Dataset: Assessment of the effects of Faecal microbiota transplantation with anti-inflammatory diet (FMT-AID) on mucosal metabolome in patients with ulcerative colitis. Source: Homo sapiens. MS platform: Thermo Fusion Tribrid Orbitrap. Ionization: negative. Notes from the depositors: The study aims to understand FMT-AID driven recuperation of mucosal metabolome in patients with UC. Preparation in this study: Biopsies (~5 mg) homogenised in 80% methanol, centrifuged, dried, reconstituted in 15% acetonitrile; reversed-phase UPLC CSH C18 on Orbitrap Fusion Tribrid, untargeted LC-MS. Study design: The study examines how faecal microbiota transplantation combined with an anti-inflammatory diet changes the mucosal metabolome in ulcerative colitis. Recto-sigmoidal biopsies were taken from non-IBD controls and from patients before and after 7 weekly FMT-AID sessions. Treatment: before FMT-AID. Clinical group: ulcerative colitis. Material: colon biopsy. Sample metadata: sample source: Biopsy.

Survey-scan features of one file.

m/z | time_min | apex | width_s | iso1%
660.276 | 6.18 | 2.2e4 | 9 | -
689.076 | 6.18 | 2.0e4 | 121 | -
328.152 | 6.18 | 1.3e4 | 16 | -
225.897 | 6.21 | 9.6e4 | 161 | -
186.929 | 6.21 | 4.1e4 | 159 | -
227.894 | 6.21 | 3.2e4 | 159 | -
442.279 | 6.21 | 2.4e4 | 12 | -
451.214 | 6.21 | 1.8e4 | 9 | -
468.561 | 6.21 | 1.3e4 | 140 | -
329.839 | 6.21 | 1.2e4 | 92 | -
178.978 | 6.24 | 3.7e4 | 180 | -
307.891 | 6.24 | 3.6e4 | 173 | -
241.883 | 6.24 | 3.3e4 | 149 | -
520.691 | 6.24 | 2.9e4 | 7 | -
806.371 | 6.24 | 2.7e4 | 9 | -
190.000 | 6.24 | 2.5e4 | 12 | -
236.927 | 6.24 | 1.7e4 | 127 | -
387.226 | 6.24 | 1.3e4 | 10 | -
248.961 | 6.27 | 1.4e5 | 229 | -
353.897 | 6.27 | 3.6e4 | 106 | -
289.065 | 6.27 | 2.3e4 | 9 | -
189.077 | 6.27 | 1.7e4 | 14 | -
490.818 | 6.27 | 1.5e4 | 172 | -
300.903 | 6.27 | 1.4e4 | 69 | -
536.824 | 6.27 | 1.3e4 | 154 | -
439.889 | 6.27 | 1.2e4 | 80 | -
472.242 | 6.27 | 1.2e4 | 26 | -
601.255 | 6.30 | 1.0e5 | 5 | 45
164.927 | 6.30 | 9.2e4 | 165 | -
233.931 | 6.30 | 5.8e4 | 149 | -
219.952 | 6.30 | 3.5e4 | 142 | -
166.924 | 6.30 | 2.8e4 | 158 | -
279.099 | 6.30 | 2.4e4 | 10 | -
500.310 | 6.30 | 2.4e4 | 10 | -
252.916 | 6.30 | 2.4e4 | 130 | -
676.276 | 6.30 | 2.2e4 | 9 | -
524.940 | 6.30 | 1.8e4 | 132 | -
414.200 | 6.30 | 1.8e4 | 12 | -
700.380 | 6.30 | 1.7e4 | 12 | -
558.065 | 6.30 | 1.5e4 | 132 | -
261.088 | 6.30 | 1.4e4 | 7 | -
502.216 | 6.30 | 1.3e4 | 9 | -
291.884 | 6.30 | 1.2e4 | 16 | -
285.909 | 6.32 | 1.6e5 | 165 | -
303.914 | 6.32 | 6.2e4 | 139 | 20
263.009 | 6.32 | 6.1e4 | 172 | -
184.916 | 6.32 | 4.6e4 | 168 | -
220.084 | 6.32 | 3.6e4 | 9 | -
295.140 | 6.32 | 2.4e4 | 7 | -
154.919 | 6.32 | 2.2e4 | 104 | -
294.954 | 6.32 | 1.8e4 | 146 | -
421.173 | 6.32 | 1.7e4 | 9 | -
193.035 | 6.32 | 1.3e4 | 293 | -
163.897 | 6.35 | 5.8e4 | 50 | -
310.932 | 6.35 | 5.4e4 | 137 | -
651.312 | 6.35 | 5.1e4 | 9 | -
174.887 | 6.35 | 2.5e4 | 142 | -
174.926 | 6.35 | 2.5e4 | 50 | -
178.949 | 6.35 | 2.1e4 | 146 | -
763.358 | 6.35 | 1.9e4 | 7 | -
413.205 | 6.35 | 1.9e4 | 17 | -
181.938 | 6.35 | 1.7e4 | 132 | -
114.990 | 6.35 | 1.6e4 | 238 | -
238.937 | 6.35 | 1.5e4 | 95 | -
154.928 | 6.35 | 1.5e4 | 147 | -
199.001 | 6.35 | 1.4e4 | 208 | -
330.900 | 6.35 | 1.3e4 | 69 | -
565.049 | 6.38 | 2.3e5 | 168 | 17
378.169 | 6.38 | 6.1e4 | 7 | -
191.946 | 6.38 | 5.2e4 | 140 | -
371.902 | 6.38 | 4.9e4 | 161 | -
220.065 | 6.38 | 4.1e4 | 14 | -
263.140 | 6.38 | 3.4e4 | 12 | -
201.906 | 6.38 | 3.0e4 | 113 | -
273.002 | 6.38 | 2.9e4 | 158 | -
216.854 | 6.38 | 2.5e4 | 128 | -
241.892 | 6.38 | 2.1e4 | 161 | -
232.915 | 6.38 | 1.9e4 | 109 | -
161.914 | 6.38 | 1.9e4 | 28 | -
401.205 | 6.38 | 1.4e4 | 9 | -
94.925 | 6.38 | 1.4e4 | 85 | -
199.899 | 6.38 | 1.3e4 | 128 | -
173.926 | 6.41 | 2.1e5 | 118 | -
271.059 | 6.41 | 1.2e5 | 81 | -
145.924 | 6.41 | 3.7e4 | 116 | -
414.214 | 6.41 | 3.1e4 | 9 | -
159.979 | 6.41 | 2.7e4 | 229 | -
655.854 | 6.41 | 2.6e4 | 9 | -
652.083 | 6.41 | 2.6e4 | 68 | -
587.031 | 6.41 | 2.4e4 | 170 | -
424.095 | 6.41 | 2.0e4 | 14 | -
121.944 | 6.41 | 1.9e4 | 135 | -
142.929 | 6.41 | 1.6e4 | 177 | -
168.991 | 6.41 | 1.4e4 | 127 | -
175.969 | 6.41 | 1.2e4 | 92 | -
242.944 | 6.44 | 1.6e5 | 140 | -
129.976 | 6.44 | 1.6e5 | 248 | -
180.973 | 6.44 | 1.1e5 | 229 | -
411.128 | 6.44 | 9.6e4 | 9 | 13
157.012 | 6.44 | 4.0e4 | 252 | -
138.980 | 6.44 | 2.4e4 | 146 | -
628.057 | 6.44 | 2.4e4 | 149 | -
422.158 | 6.44 | 2.3e4 | 10 | -
201.077 | 6.44 | 1.9e4 | 16 | -
275.919 | 6.44 | 1.8e4 | 69 | -
617.961 | 6.44 | 1.7e4 | 125 | -
207.015 | 6.44 | 1.4e4 | 140 | -
497.274 | 6.44 | 1.3e4 | 10 | -
164.072 | 6.47 | 1.4e5 | 9 | -
315.097 | 6.47 | 5.7e4 | 7 | -
104.954 | 6.47 | 5.6e4 | 235 | -
175.959 | 6.47 | 3.0e4 | 142 | -
118.933 | 6.47 | 2.6e4 | 166 | -
172.098 | 6.47 | 2.3e4 | 10 | -
246.887 | 6.47 | 2.2e4 | 165 | -
92.928 | 6.47 | 2.1e4 | 170 | -
650.054 | 6.47 | 2.1e4 | 114 | -
559.274 | 6.47 | 1.7e4 | 10 | -
646.307 | 6.47 | 1.4e4 | 9 | -
628.071 | 6.50 | 1.4e5 | 137 | 20
148.950 | 6.50 | 2.1e4 | 167 | -
254.917 | 6.50 | 1.8e4 | 120 | -
203.092 | 6.50 | 1.8e4 | 12 | -
246.039 | 6.50 | 1.8e4 | 14 | -
627.124 | 6.50 | 1.5e4 | 52 | -
191.931 | 6.50 | 1.4e4 | 33 | -
259.934 | 6.50 | 1.3e4 | 135 | -
102.957 | 6.53 | 1.5e5 | 235 | -
178.051 | 6.53 | 1.4e5 | 19 | -
136.863 | 6.53 | 3.5e4 | 68 | -
91.005 | 6.53 | 3.1e4 | 33 | -
261.851 | 6.53 | 3.1e4 | 172 | -
299.920 | 6.53 | 2.8e4 | 128 | -
257.007 | 6.53 | 1.9e4 | 179 | -
460.108 | 6.53 | 1.7e4 | 45 | -
545.266 | 6.53 | 1.6e4 | 7 | -
339.047 | 6.53 | 1.4e4 | 24 | -
443.866 | 6.53 | 1.2e4 | 59 | -
392.121 | 6.56 | 1.8e5 | 45 | 16
231.932 | 6.56 | 1.5e5 | 294 | -
318.146 | 6.56 | 5.6e4 | 12 | -
190.051 | 6.56 | 3.7e4 | 38 | -
307.857 | 6.56 | 3.1e4 | 52 | -
252.088 | 6.56 | 2.8e4 | 12 | -
238.932 | 6.56 | 2.5e4 | 111 | -
187.861 | 6.56 | 2.3e4 | 31 | -
320.887 | 6.56 | 2.1e4 | 66 | -
126.881 | 6.56 | 1.7e4 | 26 | -
316.875 | 6.56 | 1.6e4 | 45 | -
488.310 | 6.56 | 1.5e4 | 10 | -
290.854 | 6.56 | 1.4e4 | 55 | -
309.857 | 6.56 | 1.3e4 | 64 | -
902.440 | 6.59 | 5.1e4 | 12 | 45
588.244 | 6.59 | 4.7e4 | 10 | 27
160.976 | 6.59 | 3.3e4 | 228 | -
193.952 | 6.59 | 2.6e4 | 130 | -
206.973 | 6.59 | 2.2e4 | 166 | -
130.937 | 6.59 | 2.0e4 | 137 | -
213.915 | 6.59 | 1.9e4 | 182 | -
232.932 | 6.59 | 1.8e4 | 266 | -
237.930 | 6.59 | 1.4e4 | 172 | -
478.068 | 6.59 | 1.4e4 | 17 | -
327.860 | 6.59 | 1.3e4 | 40 | -
421.884 | 6.59 | 1.3e4 | 104 | -
158.979 | 6.61 | 2.1e5 | 248 | -
177.957 | 6.61 | 5.9e4 | 181 | -
119.947 | 6.61 | 5.7e4 | 158 | -
226.966 | 6.61 | 5.3e4 | 228 | -
169.992 | 6.61 | 2.9e4 | 24 | -
378.919 | 6.61 | 2.7e4 | 128 | -
130.984 | 6.61 | 2.6e4 | 250 | -
588.076 | 6.61 | 2.2e4 | 179 | -
126.002 | 6.61 | 2.1e4 | 24 | -
165.894 | 6.61 | 2.0e4 | 49 | -
237.908 | 6.61 | 1.7e4 | 179 | -
131.916 | 6.61 | 1.7e4 | 285 | -
232.945 | 6.61 | 1.6e4 | 161 | -
429.200 | 6.61 | 1.3e4 | 14 | -
335.891 | 6.64 | 5.8e4 | 168 | -
444.190 | 6.64 | 2.3e4 | 10 | -
315.834 | 6.64 | 2.2e4 | 40 | -
316.532 | 6.64 | 2.2e4 | 69 | -
275.906 | 6.64 | 1.6e4 | 196 | -
380.184 | 6.64 | 1.3e4 | 9 | -
252.904 | 6.64 | 1.3e4 | 75 | -
452.924 | 6.64 | 1.3e4 | 87 | -
132.868 | 6.67 | 1.5e5 | 40 | -
667.094 | 6.67 | 9.0e4 | 135 | 23
211.918 | 6.67 | 5.8e4 | 205 | -
275.880 | 6.67 | 4.8e4 | 146 | -
134.866 | 6.67 | 4.0e4 | 73 | -
136.863 | 6.67 | 3.6e4 | 12 | -
265.851 | 6.67 | 3.4e4 | 94 | -
325.863 | 6.67 | 3.1e4 | 128 | -
538.194 | 6.67 | 2.9e4 | 7 | -
170.871 | 6.67 | 2.6e4 | 28 | -
91.005 | 6.67 | 2.2e4 | 29 | -
217.866 | 6.67 | 2.2e4 | 49 | -
172.868 | 6.67 | 2.0e4 | 31 | -
241.012 | 6.67 | 1.9e4 | 255 | -
